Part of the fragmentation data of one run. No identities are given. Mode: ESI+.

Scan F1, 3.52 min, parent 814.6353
146.9807 (11), 184.0742 (100), 206.8915 (19), 230.9838 (13), 267.1672 (10), 303.7955 (13), 353.1324 (10), 530.4063 (20), 535.0771 (10), 756.5406 (10)

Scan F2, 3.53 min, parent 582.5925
90.9754 (12), 178.9060 (13), 226.9531 (18), 281.2911 (19), 282.2783 (100), 283.2817 (15), 284.2916 (16), 299.3031 (33), 399.2824 (14), 403.0170 (15)

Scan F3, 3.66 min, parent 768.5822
134.0186 (7), 183.0192 (6), 184.0720 (100), 186.2325 (7), 243.8495 (7), 310.9156 (7), 494.9070 (6), 709.4402 (6), 709.5200 (13), 768.5899 (7)

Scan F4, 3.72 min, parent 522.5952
123.9406 (7), 152.0056 (7), 162.0512 (6), 190.9198 (7), 270.3138 (10), 278.2090 (7), 491.5746 (7), 499.4511 (6), 519.4116 (7), 522.5925 (100)

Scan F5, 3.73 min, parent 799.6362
74.0699 (11), 86.0939 (12), 184.0730 (100), 185.0782 (20), 264.8552 (11), 292.9825 (12), 341.0038 (12), 489.4525 (12), 795.6055 (13), 796.5406 (11)

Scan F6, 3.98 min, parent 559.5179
148.0084 (16), 150.9272 (13), 176.0700 (17), 183.0891 (16), 330.1681 (15), 354.8985 (14), 526.2813 (13), 538.4771 (13), 556.5941 (13), 559.5192 (100)

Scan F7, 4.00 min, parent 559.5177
90.9849 (9), 112.0824 (10), 158.9646 (14), 185.8940 (10), 208.9093 (11), 216.9202 (15), 243.0530 (9), 299.7449 (10), 501.0299 (10), 559.5162 (100)

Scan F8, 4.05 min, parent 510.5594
93.0443 (12), 175.0320 (11), 207.1804 (15), 216.9176 (18), 254.2863 (17), 282.3131 (14), 324.3563 (12), 436.4758 (12), 508.5756 (12), 510.5585 (100)

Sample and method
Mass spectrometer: maXis
Run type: blank
Method: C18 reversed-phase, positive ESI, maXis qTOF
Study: Cross Sectional CF Sputum Samples
